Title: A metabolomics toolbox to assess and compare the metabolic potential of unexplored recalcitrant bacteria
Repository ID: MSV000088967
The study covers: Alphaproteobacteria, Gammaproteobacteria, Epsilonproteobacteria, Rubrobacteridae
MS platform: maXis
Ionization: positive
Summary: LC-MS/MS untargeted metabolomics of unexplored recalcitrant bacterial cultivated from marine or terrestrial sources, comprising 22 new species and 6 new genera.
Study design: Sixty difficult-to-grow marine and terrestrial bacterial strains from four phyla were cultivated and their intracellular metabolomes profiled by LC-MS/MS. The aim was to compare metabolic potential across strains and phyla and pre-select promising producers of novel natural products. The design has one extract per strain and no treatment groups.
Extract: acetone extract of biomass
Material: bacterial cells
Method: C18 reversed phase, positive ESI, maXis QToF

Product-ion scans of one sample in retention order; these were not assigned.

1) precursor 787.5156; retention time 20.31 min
abundant, over 30%: 787.5169
low abundance, up to 10%: 226.9500

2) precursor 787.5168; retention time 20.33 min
abundant, over 30%: 787.5159
low abundance, up to 10%: 226.9511

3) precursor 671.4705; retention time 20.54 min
abundant, over 30%: 671.4698
less abundant, 10 to 30%: 226.9513	265.9624
low abundance, up to 10%: 90.9767

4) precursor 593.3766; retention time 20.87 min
abundant, over 30%: 593.3767
low abundance, up to 10%: 184.8896

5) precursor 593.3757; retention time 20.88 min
abundant, over 30%: 593.3762
low abundance, up to 10%: 226.9518

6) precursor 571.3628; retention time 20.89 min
abundant, over 30%: 571.3633

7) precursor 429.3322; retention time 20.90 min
abundant, over 30%: 90.9768	158.9642	226.9518	429.3321

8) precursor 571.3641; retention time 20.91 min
abundant, over 30%: 571.3632

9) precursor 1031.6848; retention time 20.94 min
abundant, over 30%: 1031.6840
low abundance, up to 10%: 226.9515

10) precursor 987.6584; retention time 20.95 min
abundant, over 30%: 987.6585
low abundance, up to 10%: 226.9518

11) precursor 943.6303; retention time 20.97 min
abundant, over 30%: 943.6313
low abundance, up to 10%: 90.9768	129.9882	226.9513	265.9635

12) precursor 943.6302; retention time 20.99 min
abundant, over 30%: 943.6312
low abundance, up to 10%: 90.9766	226.9515	265.9635

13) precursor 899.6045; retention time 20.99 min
abundant, over 30%: 899.6041
low abundance, up to 10%: 226.9514

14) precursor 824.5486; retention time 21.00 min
abundant, over 30%: 824.5536
low abundance, up to 10%: 90.9766	226.9516	309.2790

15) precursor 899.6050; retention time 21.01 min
abundant, over 30%: 899.6058
low abundance, up to 10%: 226.9523

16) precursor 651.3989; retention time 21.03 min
abundant, over 30%: 649.4568	651.3992
less abundant, 10 to 30%: 615.4216
low abundance, up to 10%: 226.9520	242.9253

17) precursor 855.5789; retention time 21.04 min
abundant, over 30%: 855.5805
less abundant, 10 to 30%: 824.5529	825.0574
low abundance, up to 10%: 90.9771	158.9638	226.9513

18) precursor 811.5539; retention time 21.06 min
abundant, over 30%: 811.5533
less abundant, 10 to 30%: 265.9633
low abundance, up to 10%: 90.9764	129.9873	226.9515

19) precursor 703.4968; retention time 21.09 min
abundant, over 30%: 226.9512	703.4963
less abundant, 10 to 30%: 90.9763
low abundance, up to 10%: 294.9375	362.9262

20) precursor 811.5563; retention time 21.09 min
abundant, over 30%: 811.5515
low abundance, up to 10%: 226.9518	265.9630

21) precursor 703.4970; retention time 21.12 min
abundant, over 30%: 226.9514	703.4955
less abundant, 10 to 30%: 90.9768	362.9254
low abundance, up to 10%: 158.9647	294.9385	672.4346

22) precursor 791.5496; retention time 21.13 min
abundant, over 30%: 791.5472
low abundance, up to 10%: 226.9521	789.5316

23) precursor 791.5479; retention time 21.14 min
abundant, over 30%: 791.5485
low abundance, up to 10%: 226.9513

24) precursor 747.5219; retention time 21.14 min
abundant, over 30%: 747.5215
low abundance, up to 10%: 745.5039

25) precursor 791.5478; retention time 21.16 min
abundant, over 30%: 791.5485
low abundance, up to 10%: 226.9516

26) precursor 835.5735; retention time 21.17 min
abundant, over 30%: 835.5743
less abundant, 10 to 30%: 226.9517
low abundance, up to 10%: 90.9768	158.9639	294.9398	362.9260	430.9147	833.5549

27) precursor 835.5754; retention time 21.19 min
abundant, over 30%: 835.5748
less abundant, 10 to 30%: 226.9519
low abundance, up to 10%: 90.9767	158.9649	294.9399	362.9265	430.9130	833.5485

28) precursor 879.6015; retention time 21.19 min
abundant, over 30%: 879.6002
less abundant, 10 to 30%: 226.9511
low abundance, up to 10%: 90.9768	129.9872	158.9642	265.9625	401.9362

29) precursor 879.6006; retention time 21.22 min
abundant, over 30%: 879.5999
low abundance, up to 10%: 90.9770	129.9880	226.9513	265.9640	401.9352

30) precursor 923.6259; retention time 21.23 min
abundant, over 30%: 923.6262
low abundance, up to 10%: 90.9765	226.9521

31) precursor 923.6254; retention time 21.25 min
abundant, over 30%: 923.6257
low abundance, up to 10%: 90.9764	158.9637	226.9512	921.6099

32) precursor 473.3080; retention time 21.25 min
abundant, over 30%: 473.3074
low abundance, up to 10%: 200.9527

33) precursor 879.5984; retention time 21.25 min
abundant, over 30%: 879.6009
less abundant, 10 to 30%: 90.9769	226.9512
low abundance, up to 10%: 129.9883	158.9643	265.9618	362.9264	401.9376	877.5835

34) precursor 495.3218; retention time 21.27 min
abundant, over 30%: 495.3214
less abundant, 10 to 30%: 226.9514
low abundance, up to 10%: 90.9768	158.9637

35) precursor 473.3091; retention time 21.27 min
abundant, over 30%: 473.3073
low abundance, up to 10%: 200.9516

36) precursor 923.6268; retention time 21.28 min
abundant, over 30%: 923.6260
low abundance, up to 10%: 90.9765	226.9514	921.6102

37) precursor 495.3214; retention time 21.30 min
abundant, over 30%: 495.3211
less abundant, 10 to 30%: 226.9509
low abundance, up to 10%: 90.9768

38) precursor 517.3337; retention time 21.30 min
abundant, over 30%: 517.3344
low abundance, up to 10%: 226.9523	242.9256

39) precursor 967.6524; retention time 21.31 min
abundant, over 30%: 967.6520
low abundance, up to 10%: 90.9767	226.9508	965.6378

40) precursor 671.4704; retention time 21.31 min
abundant, over 30%: 671.4697
less abundant, 10 to 30%: 226.9514	265.9619
low abundance, up to 10%: 90.9762	129.9881

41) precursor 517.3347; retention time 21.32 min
abundant, over 30%: 517.3348
low abundance, up to 10%: 90.9771	226.9515	242.9265

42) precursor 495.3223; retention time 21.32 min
abundant, over 30%: 495.3214
less abundant, 10 to 30%: 90.9770	226.9521
low abundance, up to 10%: 158.9644

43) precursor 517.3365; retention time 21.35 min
abundant, over 30%: 517.3358
low abundance, up to 10%: 226.9539	242.9254

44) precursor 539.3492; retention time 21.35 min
abundant, over 30%: 539.3482
less abundant, 10 to 30%: 265.9631
low abundance, up to 10%: 85.9980	90.9767	129.9876	200.9521	226.9516

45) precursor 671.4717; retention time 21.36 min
abundant, over 30%: 671.4702
less abundant, 10 to 30%: 265.9628
low abundance, up to 10%: 90.9766	129.9880	226.9512

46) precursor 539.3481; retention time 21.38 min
abundant, over 30%: 539.3479
less abundant, 10 to 30%: 265.9628
low abundance, up to 10%: 85.9973	90.9771	129.9879	197.9760	200.9520	226.9518

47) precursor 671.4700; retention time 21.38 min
abundant, over 30%: 671.4707
less abundant, 10 to 30%: 265.9635
low abundance, up to 10%: 90.9764	129.9875	226.9517	401.9372

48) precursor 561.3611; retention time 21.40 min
abundant, over 30%: 561.3609
low abundance, up to 10%: 561.3990

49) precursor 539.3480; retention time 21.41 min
abundant, over 30%: 539.3478
less abundant, 10 to 30%: 129.9875	265.9627
low abundance, up to 10%: 85.9976	90.9771	200.9517	226.9509

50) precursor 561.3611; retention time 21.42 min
abundant, over 30%: 561.3612
low abundance, up to 10%: 226.9522

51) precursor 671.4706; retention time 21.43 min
abundant, over 30%: 671.4706
low abundance, up to 10%: 90.9769	129.9870	158.9640	226.9517	265.9626	362.9282	401.9382

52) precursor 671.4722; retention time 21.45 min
abundant, over 30%: 671.4704
low abundance, up to 10%: 90.9767	129.9876	226.9519	265.9629	309.2781

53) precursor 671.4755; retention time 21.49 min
abundant, over 30%: 671.4707
less abundant, 10 to 30%: 226.9516	265.9634
low abundance, up to 10%: 90.9768	129.9886	401.9379

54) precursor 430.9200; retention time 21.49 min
abundant, over 30%: 90.9768	158.9642	226.9520	429.3194
low abundance, up to 10%: 227.9556

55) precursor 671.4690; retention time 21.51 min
abundant, over 30%: 671.4716
less abundant, 10 to 30%: 265.9622
low abundance, up to 10%: 90.9771	129.9881	226.9518	309.2790

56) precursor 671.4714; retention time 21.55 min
abundant, over 30%: 671.4713
less abundant, 10 to 30%: 265.9630
low abundance, up to 10%: 90.9765	129.9874	158.9626	226.9519

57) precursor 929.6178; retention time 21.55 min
abundant, over 30%: 929.6161
low abundance, up to 10%: 226.9532

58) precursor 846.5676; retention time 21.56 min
abundant, over 30%: 846.5674
low abundance, up to 10%: 226.9523	265.9637	309.2789

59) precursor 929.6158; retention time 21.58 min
abundant, over 30%: 929.6164
low abundance, up to 10%: 90.9768	226.9527

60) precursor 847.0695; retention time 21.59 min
abundant, over 30%: 847.0705
low abundance, up to 10%: 90.9767	226.9511	265.9642

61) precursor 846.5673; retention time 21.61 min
abundant, over 30%: 846.5679
low abundance, up to 10%: 90.9766	226.9513	309.2794

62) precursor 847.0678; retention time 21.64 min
abundant, over 30%: 847.0683
low abundance, up to 10%: 90.9762	226.9517

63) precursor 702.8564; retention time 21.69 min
abundant, over 30%: 90.9766	226.9514
less abundant, 10 to 30%: 294.9391	362.9265
low abundance, up to 10%: 158.9644	430.9130	671.4717
